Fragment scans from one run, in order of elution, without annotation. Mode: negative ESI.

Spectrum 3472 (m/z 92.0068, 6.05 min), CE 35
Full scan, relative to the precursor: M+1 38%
[50.613] 86.2
[56.551] 98.1
[62.203] 100.0
[67.971] 89.5

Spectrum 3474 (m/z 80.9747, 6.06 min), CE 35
[51.524] 72.0
[58.120] 100.0
[62.559] 74.6
[66.948] 81.4
[68.567] 77.1
[68.855] 81.6
[69.890] 99.2
[75.972] 81.9

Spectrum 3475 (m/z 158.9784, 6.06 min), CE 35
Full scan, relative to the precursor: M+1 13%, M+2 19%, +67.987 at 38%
[68.995] 11.5
[78.942] 10.3
[86.993] 12.2
[87.906] 9.2
[102.988] 100.0
[122.022] 9.9
[130.983] 83.2

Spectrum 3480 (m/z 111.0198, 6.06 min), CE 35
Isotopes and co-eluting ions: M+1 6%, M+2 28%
[69.903] 95.6
[76.039] 100.0
[87.010] 95.7
[92.054] 95.3

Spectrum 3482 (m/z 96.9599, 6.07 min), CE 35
[68.070] 10.2
[78.959] 100.0
[79.957] 42.2
[96.960] 92.1

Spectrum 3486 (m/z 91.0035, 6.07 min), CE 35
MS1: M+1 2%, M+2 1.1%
[69.639] 86.9
[70.360] 84.9
[81.733] 99.7
[83.387] 100.0
[84.473] 98.2

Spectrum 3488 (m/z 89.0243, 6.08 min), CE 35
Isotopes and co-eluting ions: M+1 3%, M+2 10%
[51.211] 14.4
[59.014] 16.0
[65.500] 12.0
[65.642] 12.4
[89.024] 100.0

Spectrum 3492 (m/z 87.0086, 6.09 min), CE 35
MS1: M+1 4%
[52.712] 79.2
[53.312] 84.6
[54.056] 94.4
[78.542] 92.6
[83.093] 100.0

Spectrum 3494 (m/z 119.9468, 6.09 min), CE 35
[51.957] 6.5
[53.432] 6.8
[61.988] 100.0
[63.626] 7.2
[82.684] 6.7
[87.141] 7.5
[92.011] 6.7
[96.674] 6.9

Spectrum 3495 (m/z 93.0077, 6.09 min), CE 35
[54.617] 84.2
[55.702] 90.7
[57.328] 87.9
[61.094] 84.8
[62.857] 81.1
[64.120] 86.7
[66.066] 86.5
[66.629] 96.7
[67.876] 85.8
[68.514] 89.0
[69.541] 83.4
[76.180] 89.4
[80.146] 100.0

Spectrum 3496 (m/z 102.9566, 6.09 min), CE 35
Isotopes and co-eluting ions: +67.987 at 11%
[53.881] 84.2
[74.872] 88.1
[87.795] 100.0

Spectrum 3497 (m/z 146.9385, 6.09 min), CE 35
[61.988] 100.0

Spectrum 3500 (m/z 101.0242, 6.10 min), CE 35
[62.878] 95.5
[64.546] 88.7
[70.534] 90.1
[87.737] 100.0
[89.824] 88.7
[98.005] 99.8
[98.076] 97.8

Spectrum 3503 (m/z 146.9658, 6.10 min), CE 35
[61.988] 100.0

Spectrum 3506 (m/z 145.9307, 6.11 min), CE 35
[54.950] 21.7
[61.988] 100.0
[66.950] 22.7
[72.020] 21.5
[103.029] 18.2
[117.005] 20.6

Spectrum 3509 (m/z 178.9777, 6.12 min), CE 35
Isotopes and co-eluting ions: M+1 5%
[58.523] 25.0
[65.774] 27.2
[78.239] 26.1
[79.173] 25.7
[86.164] 28.5
[90.998] 100.0
[95.476] 23.3
[102.894] 26.9
[134.987] 91.7
[175.490] 26.5

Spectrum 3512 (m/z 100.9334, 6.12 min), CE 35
[51.167] 86.8
[51.930] 78.4
[56.813] 76.7
[76.884] 100.0

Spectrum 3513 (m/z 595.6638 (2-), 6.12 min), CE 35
[58.634] 10.8
[60.456] 10.3
[62.219] 10.4
[73.686] 11.7
[78.959] 41.1
[83.219] 11.6
[98.980] 10.5
[107.908] 10.3
[111.020] 13.2
[119.946] 13.6
[146.965] 10.9
[158.925] 13.1
[169.613] 11.4
[197.015] 11.3
[220.708] 12.2
[272.955] 13.9
[402.995] 28.7
[595.663] 100.0
[603.263] 16.6
[621.320] 11.6
[710.145] 11.4
[757.805] 11.8

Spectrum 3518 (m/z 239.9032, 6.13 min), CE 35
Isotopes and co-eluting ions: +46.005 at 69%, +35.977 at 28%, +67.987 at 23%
[68.014] 82.0
[88.100] 62.5
[111.019] 100.0
[149.989] 97.1
[150.003] 90.8
[199.918] 76.3

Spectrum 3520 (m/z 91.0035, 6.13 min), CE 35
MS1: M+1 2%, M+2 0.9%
[52.183] 84.6
[58.770] 88.7
[59.160] 91.7
[59.486] 81.1
[60.555] 100.0
[61.799] 87.8
[70.959] 82.8
[86.858] 78.4

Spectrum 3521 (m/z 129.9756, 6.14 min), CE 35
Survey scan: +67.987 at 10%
[61.988] 100.0
[90.115] 1.1
[96.963] 1.1
[97.004] 1.0
[120.139] 1.1

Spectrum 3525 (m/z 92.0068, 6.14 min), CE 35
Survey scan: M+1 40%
[53.903] 80.8
[58.903] 74.5
[62.023] 100.0
[67.009] 75.8

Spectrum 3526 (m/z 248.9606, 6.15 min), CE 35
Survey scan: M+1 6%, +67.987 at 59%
[65.339] 5.4
[67.239] 5.3
[73.002] 6.0
[78.362] 5.6
[100.404] 5.8
[112.985] 100.0
[116.589] 6.4
[150.385] 5.9
[182.891] 5.8

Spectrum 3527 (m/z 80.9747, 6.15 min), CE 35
[51.158] 69.3
[58.546] 100.0

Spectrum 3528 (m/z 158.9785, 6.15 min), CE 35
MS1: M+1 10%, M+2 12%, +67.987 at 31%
[68.995] 14.9
[71.001] 10.9
[82.100] 9.4
[102.988] 100.0
[130.983] 78.7
[133.980] 9.2

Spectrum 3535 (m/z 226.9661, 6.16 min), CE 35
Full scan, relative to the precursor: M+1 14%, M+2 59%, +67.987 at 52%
[92.995] 68.8
[102.988] 23.4
[130.983] 100.0
[142.992] 72.3
[149.979] 18.8
[149.985] 19.1
[149.999] 27.4
[150.006] 27.9
[158.978] 31.1
[162.998] 48.6

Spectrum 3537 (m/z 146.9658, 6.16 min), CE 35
[61.988] 100.0

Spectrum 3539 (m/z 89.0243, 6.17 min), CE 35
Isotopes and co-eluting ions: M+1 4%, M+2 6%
[53.958] 17.5
[64.958] 15.0
[87.057] 16.8
[89.024] 100.0

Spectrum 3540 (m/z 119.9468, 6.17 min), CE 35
[51.136] 5.0
[54.758] 6.5
[59.117] 6.4
[59.635] 5.8
[61.988] 100.0
[62.794] 6.3
[64.605] 6.4
[68.997] 7.0

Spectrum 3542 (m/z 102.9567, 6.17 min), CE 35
[52.043] 81.8
[53.401] 93.0
[55.396] 100.0
[59.411] 89.9
[61.292] 89.5
[62.785] 95.6
[63.559] 87.5
[79.717] 92.0
[86.736] 90.4

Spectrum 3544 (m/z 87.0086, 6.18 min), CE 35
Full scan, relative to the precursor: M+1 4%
[57.880] 81.7
[61.282] 100.0
[65.016] 87.9

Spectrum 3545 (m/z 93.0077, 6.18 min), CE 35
[52.768] 100.0
[55.341] 82.4
[57.468] 78.1
[57.626] 88.6
[59.558] 71.1
[65.138] 80.3
[66.533] 82.2
[81.744] 80.0

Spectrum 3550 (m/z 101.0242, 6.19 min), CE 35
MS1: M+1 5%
[50.875] 85.3
[52.915] 76.9
[61.992] 87.7
[86.621] 91.3
[88.293] 100.0
[93.514] 94.1

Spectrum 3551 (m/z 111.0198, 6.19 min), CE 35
[69.230] 71.8
[87.273] 77.9
[104.526] 66.1
[111.020] 100.0

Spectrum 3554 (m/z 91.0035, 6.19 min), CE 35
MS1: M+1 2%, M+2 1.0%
[51.298] 82.6
[56.044] 73.0
[59.906] 77.4
[78.332] 87.3
[81.053] 100.0

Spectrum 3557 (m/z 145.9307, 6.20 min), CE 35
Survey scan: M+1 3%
[57.043] 25.2
[61.988] 100.0
[92.127] 27.4
[123.016] 29.5
[123.986] 27.6

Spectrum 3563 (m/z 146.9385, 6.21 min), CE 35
[61.988] 100.0

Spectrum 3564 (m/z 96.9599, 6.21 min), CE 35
[53.461] 10.2
[53.494] 8.9
[57.310] 9.9
[61.502] 9.8
[64.212] 9.1
[78.512] 9.7
[78.959] 84.1
[79.957] 48.3
[80.311] 8.8
[87.460] 9.4
[92.542] 9.6
[96.960] 100.0

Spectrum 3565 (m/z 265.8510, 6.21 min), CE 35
[61.988] 100.0
[129.975] 21.6
[160.875] 5.4
[184.876] 7.2
[219.845] 67.0

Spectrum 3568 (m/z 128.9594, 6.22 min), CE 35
[64.011] 96.1
[76.975] 100.0
[105.139] 92.5

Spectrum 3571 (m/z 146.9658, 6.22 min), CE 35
[61.988] 100.0

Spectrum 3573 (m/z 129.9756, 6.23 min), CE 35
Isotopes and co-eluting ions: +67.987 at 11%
[56.959] 1.1
[61.988] 100.0
[63.950] 1.2
[107.956] 1.1
[120.842] 1.2

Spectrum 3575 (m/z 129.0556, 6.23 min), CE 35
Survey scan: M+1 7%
[61.988] 100.0
[64.888] 54.6
[98.939] 69.7
[100.092] 53.4

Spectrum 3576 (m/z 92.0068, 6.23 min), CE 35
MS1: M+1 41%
[69.307] 100.0

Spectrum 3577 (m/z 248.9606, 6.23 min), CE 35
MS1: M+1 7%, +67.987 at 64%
[52.141] 5.6
[60.522] 5.8
[65.900] 6.3
[77.069] 5.9
[91.542] 5.6
[112.985] 100.0
[128.477] 6.6
[173.543] 11.6

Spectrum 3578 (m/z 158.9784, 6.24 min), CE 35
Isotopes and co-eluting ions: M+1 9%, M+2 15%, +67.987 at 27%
[64.031] 10.2
[68.995] 17.2
[102.988] 100.0
[119.908] 9.9
[130.983] 75.3
[145.848] 10.4

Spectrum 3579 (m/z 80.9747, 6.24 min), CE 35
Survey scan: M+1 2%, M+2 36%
[52.666] 100.0
[57.392] 87.9
[78.524] 87.5

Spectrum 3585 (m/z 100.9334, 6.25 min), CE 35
[50.450] 83.6
[51.782] 78.8
[56.103] 83.3
[62.554] 81.8
[64.188] 100.0
[64.991] 90.3
[81.257] 80.3
[83.195] 91.0

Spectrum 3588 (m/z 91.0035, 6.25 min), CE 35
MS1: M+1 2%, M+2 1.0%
[54.195] 95.8
[64.652] 100.0

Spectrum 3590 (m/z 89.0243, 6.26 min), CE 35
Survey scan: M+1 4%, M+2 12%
[56.793] 13.2
[56.902] 16.3
[58.248] 16.2
[66.805] 15.3
[68.660] 15.7
[69.942] 15.0
[71.376] 13.3
[79.781] 13.7
[85.315] 12.7
[87.199] 14.3
[89.024] 100.0

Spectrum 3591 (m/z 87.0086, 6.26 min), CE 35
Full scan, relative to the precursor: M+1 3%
[69.279] 100.0
[78.498] 79.1
[80.820] 84.9
[82.881] 89.6
[87.008] 100.0

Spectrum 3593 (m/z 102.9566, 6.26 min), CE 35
[52.423] 98.6
[55.176] 92.6
[62.648] 99.6
[71.247] 94.8
[85.953] 84.2
[90.654] 99.2
[91.091] 82.6
[96.645] 100.0
[98.270] 79.9

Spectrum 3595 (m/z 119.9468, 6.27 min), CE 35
[51.059] 6.3
[61.988] 100.0
[84.041] 7.5
[92.026] 6.2

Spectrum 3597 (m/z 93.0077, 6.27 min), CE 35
[56.142] 92.3
[67.600] 100.0

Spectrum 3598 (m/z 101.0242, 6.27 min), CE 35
[70.426] 96.5
[70.585] 93.3
[70.689] 81.8
[84.204] 89.3
[85.068] 100.0

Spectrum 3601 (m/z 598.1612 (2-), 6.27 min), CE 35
[59.779] 15.3
[75.318] 16.1
[78.959] 41.2
[80.781] 16.3
[81.589] 14.9
[88.258] 17.0
[92.439] 16.2
[156.468] 16.2
[158.925] 29.8
[174.955] 17.7
[184.164] 15.8
[224.083] 15.8
[225.247] 14.8
[253.767] 17.2
[291.620] 16.3
[323.029] 28.3
[384.985] 21.4
[402.995] 54.1
[487.585] 16.7
[513.514] 16.3
[598.159] 100.0
[632.406] 16.5

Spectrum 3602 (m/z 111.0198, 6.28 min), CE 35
[60.957] 77.5
[61.002] 90.0
[62.269] 96.1
[63.803] 84.8
[80.692] 98.9
[82.287] 93.7
[102.586] 100.0

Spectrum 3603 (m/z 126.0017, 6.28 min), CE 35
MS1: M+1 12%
[50.640] 100.0
[50.689] 77.1
[53.555] 79.6
[58.278] 78.3
[59.169] 74.3
[60.625] 88.2
[70.606] 84.9
[74.296] 81.7
[86.377] 83.1
[116.695] 84.4

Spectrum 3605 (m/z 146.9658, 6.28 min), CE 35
[61.988] 100.0

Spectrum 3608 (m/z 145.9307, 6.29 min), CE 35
[50.952] 22.2
[51.078] 18.5
[52.549] 20.9
[56.300] 23.6
[59.604] 20.1
[59.853] 20.1
[60.688] 19.0
[61.988] 100.0
[62.168] 25.0
[69.418] 19.4
[74.683] 21.5
[106.302] 20.2

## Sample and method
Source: Vibrio cholerae
Mass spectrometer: Thermo Fusion Orbitrap
Method: rp neg
Material: bacterial cells
Strain: N16961 background
This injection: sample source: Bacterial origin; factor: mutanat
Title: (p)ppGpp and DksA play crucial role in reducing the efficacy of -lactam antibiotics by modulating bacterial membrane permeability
